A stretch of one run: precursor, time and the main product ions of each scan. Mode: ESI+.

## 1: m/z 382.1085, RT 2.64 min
Product m/z	Abundance
90.884	8
101.046	26
115.115	11
164.015	33
197.000	47
231.015	7
241.060	100
258.920	36
301.861	7
364.147	9

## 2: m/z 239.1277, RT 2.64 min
Product m/z	Abundance
44.934	40
56.907	28
73.003	27
89.068	22
91.064	52
94.995	16
104.997	38
123.070	28
133.106	16
221.128	100

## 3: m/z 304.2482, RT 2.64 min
Product m/z	Abundance
54.958	8
69.058	41
99.009	18
111.095	100
113.029	28
142.947	4
199.113	10
215.018	6
224.960	5
286.311	5

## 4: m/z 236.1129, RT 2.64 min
Product m/z	Abundance
56.972	83
58.967	100
95.098	62
107.058	56
121.123	63
137.064	72
177.170	62
179.036	62
219.936	69
220.254	69

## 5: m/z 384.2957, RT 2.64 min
Product m/z	Abundance
56.975	33
58.984	100
117.045	39
213.042	16
216.995	15
240.178	13
243.199	15
261.179	18
321.245	20
334.767	13

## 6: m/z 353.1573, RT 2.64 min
Product m/z	Abundance
56.949	30
69.014	36
80.921	14
83.034	13
99.053	100
123.116	17
174.922	17
197.075	18
247.137	15
334.935	23

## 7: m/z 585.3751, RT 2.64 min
Product m/z	Abundance
184.145	42
201.820	50
202.192	45
224.213	100
284.145	54
328.203	52
397.126	46
452.258	47
485.887	46
567.255	44

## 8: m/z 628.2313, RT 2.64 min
Product m/z	Abundance
166.980	64
222.025	61
222.950	80
224.999	100
226.167	77
226.904	63
240.200	83
240.865	58
297.021	62
371.052	91

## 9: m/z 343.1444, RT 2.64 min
Product m/z	Abundance
57.022	19
72.994	44
75.082	23
91.045	65
99.017	15
104.918	41
163.028	100
202.025	35
220.049	50
325.125	30

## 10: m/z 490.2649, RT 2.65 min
Product m/z	Abundance
99.022	100
113.966	11
218.843	14
271.127	10
313.086	10
320.816	11
365.739	9
401.338	14
401.897	16
420.018	21

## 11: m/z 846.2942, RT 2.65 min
Product m/z	Abundance
149.025	57
221.120	26
225.078	58
239.104	88
295.164	81
298.986	100
369.218	31
370.391	30
450.258	23
775.263	20

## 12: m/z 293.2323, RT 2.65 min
Product m/z	Abundance
56.975	9
58.933	20
68.985	7
95.053	7
101.053	100
109.065	7
123.023	12
148.978	12
209.061	8
275.061	8

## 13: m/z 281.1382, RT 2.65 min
Product m/z	Abundance
56.964	59
72.986	100
90.994	63
95.079	40
109.134	38
149.908	38
150.919	37
264.893	52
266.869	80
267.256	48

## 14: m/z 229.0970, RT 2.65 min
Product m/z	Abundance
54.922	15
69.002	22
83.021	8
88.033	9
100.061	100
108.015	61
109.106	10
114.066	14
115.000	10
150.989	8

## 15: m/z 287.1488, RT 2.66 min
Product m/z	Abundance
54.910	25
56.955	20
69.028	60
99.038	100
111.144	84
125.022	41
161.908	34
162.950	28
173.060	20
269.154	41

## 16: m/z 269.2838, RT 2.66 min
Product m/z	Abundance
54.912	23
56.889	10
69.024	6
71.066	5
81.019	5
83.061	6
95.005	5
97.125	5
99.016	100
111.090	5

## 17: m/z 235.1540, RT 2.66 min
Product m/z	Abundance
56.980	100
95.059	5
101.057	6
107.065	5
123.018	8
133.047	5
175.093	5
179.027	99
217.146	6
218.071	6

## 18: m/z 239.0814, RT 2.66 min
Product m/z	Abundance
44.905	46
56.933	32
73.012	31
81.103	20
85.082	15
89.028	49
91.114	55
105.065	32
123.157	36
221.038	100

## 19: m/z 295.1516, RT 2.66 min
Product m/z	Abundance
57.040	7
58.890	1
72.974	20
74.982	1
91.059	22
221.121	3
225.018	100
227.005	18
228.928	2
277.161	2

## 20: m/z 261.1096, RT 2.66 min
Product m/z	Abundance
56.957	72
68.989	56
70.965	42
83.048	40
147.028	44
149.026	100
158.952	61
159.889	64
189.063	40
243.052	44

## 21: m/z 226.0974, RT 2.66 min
Product m/z	Abundance
54.958	100
56.983	5
69.039	5
72.985	22
83.053	53
95.100	4
107.029	4
121.040	6
123.070	6
209.176	12

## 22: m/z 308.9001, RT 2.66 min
Product m/z	Abundance
56.942	10
58.919	100
80.995	4
90.912	9
117.036	4
123.027	15
185.061	4
213.078	4
249.198	6
291.055	4

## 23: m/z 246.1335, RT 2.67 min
Product m/z	Abundance
69.004	62
73.091	13
82.983	12
96.891	12
114.013	11
115.052	100
161.040	11
161.972	46
163.898	15
217.885	21

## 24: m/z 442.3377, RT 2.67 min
Product m/z	Abundance
56.925	16
58.953	36
99.081	100
100.022	23
277.336	15
301.236	9
316.130	9
351.984	13
352.961	24
406.046	13

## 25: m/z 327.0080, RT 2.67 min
Product m/z	Abundance
73.102	12
91.031	11
98.967	32
174.901	8
221.149	83
224.919	17
226.996	8
233.004	9
233.961	13
239.052	100

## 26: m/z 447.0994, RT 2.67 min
Product m/z	Abundance
56.955	14
71.094	20
72.998	14
85.068	21
90.996	14
149.004	100
166.991	21
343.039	17
359.062	23
361.059	57

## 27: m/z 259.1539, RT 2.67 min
Product m/z	Abundance
56.984	35
101.085	53
111.085	55
129.044	78
158.962	62
175.175	37
197.001	35
212.858	47
214.935	100
217.119	45

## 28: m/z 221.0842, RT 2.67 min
Product m/z	Abundance
72.960	18
75.002	8
91.000	17
93.026	9
95.114	5
123.089	4
148.962	100
177.079	10
205.094	4
209.057	10

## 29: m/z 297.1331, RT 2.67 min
Product m/z	Abundance
54.900	23
56.910	19
68.961	14
73.035	25
81.007	15
91.012	24
97.072	13
225.034	35
227.038	100
282.895	24

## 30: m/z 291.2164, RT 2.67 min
Product m/z	Abundance
56.994	54
69.026	15
81.111	19
104.983	21
109.070	20
121.006	100
197.058	47
217.029	24
218.881	26
273.188	34

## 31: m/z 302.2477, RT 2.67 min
Product m/z	Abundance
54.957	14
56.937	6
95.013	6
99.015	100
102.029	10
108.962	5
123.092	8
141.082	8
162.035	5
213.115	15

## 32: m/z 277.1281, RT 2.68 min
Product m/z	Abundance
56.981	34
133.055	11
157.038	28
158.949	26
161.124	13
179.051	9
183.138	17
220.959	21
235.065	100
259.234	10

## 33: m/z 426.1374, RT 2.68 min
Product m/z	Abundance
56.987	9
71.001	15
97.047	3
121.098	12
139.101	30
149.096	3
157.017	2
167.077	2
185.134	27
203.107	100

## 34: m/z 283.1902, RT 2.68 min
Product m/z	Abundance
56.984	1
88.030	39
142.043	100

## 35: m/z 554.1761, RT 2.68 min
Product m/z	Abundance
149.036	35
222.998	36
238.869	33
239.231	33
240.152	35
241.113	100
299.305	35
300.999	33
355.016	39
371.014	30

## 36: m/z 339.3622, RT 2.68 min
Product m/z	Abundance
56.912	100
71.070	55
85.040	28
97.136	38
111.149	37
121.129	40
137.126	32
171.090	26
177.085	25
321.205	31

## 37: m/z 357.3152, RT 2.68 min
Product m/z	Abundance
73.051	48
85.073	17
90.971	100
93.077	28
114.951	22
283.175	26
284.995	20
286.840	47
305.119	24
339.235	20

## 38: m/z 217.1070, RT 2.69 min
Product m/z	Abundance
77.035	19
95.049	100
104.989	15
140.923	31
145.107	1
201.137	1

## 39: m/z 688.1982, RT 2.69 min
Product m/z	Abundance
293.156	35
301.244	33
343.062	38
355.247	70
357.152	36
360.946	100
432.064	38
539.554	44
560.056	34
569.253	37

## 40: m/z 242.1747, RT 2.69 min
Product m/z	Abundance
86.048	69
88.026	18
126.032	46
157.871	100
159.896	56
197.981	25
200.208	19
214.136	45
215.924	33
225.161	22

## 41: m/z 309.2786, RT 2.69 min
Product m/z	Abundance
56.938	16
58.907	100
83.061	4
111.077	4
117.033	9
121.096	4
123.064	12
175.016	4
263.205	4
291.074	3

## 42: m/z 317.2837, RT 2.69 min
Product m/z	Abundance
80.966	96
83.051	80
121.068	100
128.945	70
134.937	48
159.004	51
189.183	66
227.282	52
271.141	67
299.106	91

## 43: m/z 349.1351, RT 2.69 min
Product m/z	Abundance
56.970	25
119.044	14
147.017	100
149.024	23
161.119	11
214.981	14
228.999	18
256.281	12
289.236	11
330.996	22

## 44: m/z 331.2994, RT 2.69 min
Product m/z	Abundance
91.009	16
91.943	11
98.965	100
108.113	51
176.981	7
214.771	6
228.867	8
238.078	7
240.998	6
270.998	12

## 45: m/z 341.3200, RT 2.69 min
Product m/z	Abundance
54.913	15
72.991	79
75.020	6
81.044	8
91.062	58
95.067	7
98.976	100
267.165	5
269.210	6
325.036	31

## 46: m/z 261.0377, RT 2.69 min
Product m/z	Abundance
56.986	85
81.069	59
111.095	54
133.141	52
149.036	100
159.998	45
173.112	52
203.229	41
219.095	91
243.105	84

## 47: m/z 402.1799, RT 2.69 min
Product m/z	Abundance
98.984	68
100.037	29
167.011	31
221.114	42
222.041	52
225.081	91
226.034	100
239.044	47
240.076	69
296.103	85

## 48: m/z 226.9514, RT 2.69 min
Product m/z	Abundance
55.003	100
56.980	4
69.045	3
72.979	19
83.009	53
107.050	3
109.061	3
121.027	4
122.998	4
209.048	9

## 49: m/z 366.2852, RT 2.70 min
Product m/z	Abundance
57.032	80
59.020	31
87.988	18
100.998	100
115.087	29
117.005	19
170.817	20
198.116	18
227.188	22
307.997	21

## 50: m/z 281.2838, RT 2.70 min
Product m/z	Abundance
56.971	67
73.004	66
91.118	45
95.026	40
109.114	44
110.988	39
123.109	41
264.990	100
266.882	83
267.301	43

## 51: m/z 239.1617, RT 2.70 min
Product m/z	Abundance
56.950	16
58.933	18
81.098	16
89.043	21
90.964	43
91.975	20
105.049	31
158.172	48
195.132	17
222.131	100

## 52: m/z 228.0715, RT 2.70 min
Product m/z	Abundance
54.966	100
59.993	27
72.898	28
81.057	17
82.976	41
84.012	29
87.999	18
95.112	33
109.027	19
210.182	26

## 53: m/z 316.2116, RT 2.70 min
Product m/z	Abundance
54.908	18
56.930	24
91.041	21
91.903	23
122.004	20
140.111	18
149.086	19
203.170	34
216.045	21
316.210	100

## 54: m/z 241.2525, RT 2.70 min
Product m/z	Abundance
54.989	54
56.902	90
68.956	80
71.001	42
95.106	58
104.965	41
108.972	36
111.065	47
212.912	100
223.103	75

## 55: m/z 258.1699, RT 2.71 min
Product m/z	Abundance
71.043	36
81.083	39
94.997	38
100.933	100
129.003	58
156.981	36
159.038	53
189.122	37
212.943	44
217.206	43

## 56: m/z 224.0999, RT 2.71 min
Product m/z	Abundance
56.976	19
72.981	27
92.973	19
148.962	96
149.983	100
155.907	21
168.068	23
178.038	28
196.083	22
209.986	22

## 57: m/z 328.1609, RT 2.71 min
Product m/z	Abundance
95.078	3
98.946	100
129.075	4
174.951	12
176.969	3
187.143	3
221.084	3
222.155	5
240.122	9
284.828	3

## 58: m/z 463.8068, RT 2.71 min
Product m/z	Abundance
72.996	9
91.012	10
166.943	8
342.921	20
343.312	11
358.939	22
359.942	16
360.356	7
361.034	100
431.098	41

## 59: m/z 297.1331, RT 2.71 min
Product m/z	Abundance
56.949	37
72.990	34
90.958	26
110.910	23
225.779	23
226.160	29
226.869	39
227.954	100
281.807	24
283.849	36

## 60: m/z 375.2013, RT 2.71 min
Product m/z	Abundance
72.991	41
90.953	84
99.014	100
108.069	34
219.219	37
287.043	50
333.262	46
338.984	33
356.993	81
357.341	44

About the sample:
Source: Homo sapiens
Acquired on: Orbitrap Eclipse
Method: MS/MS in quadrupole linear ion trap
Material: plasma (NIST SRM 1950 reference material)
Study: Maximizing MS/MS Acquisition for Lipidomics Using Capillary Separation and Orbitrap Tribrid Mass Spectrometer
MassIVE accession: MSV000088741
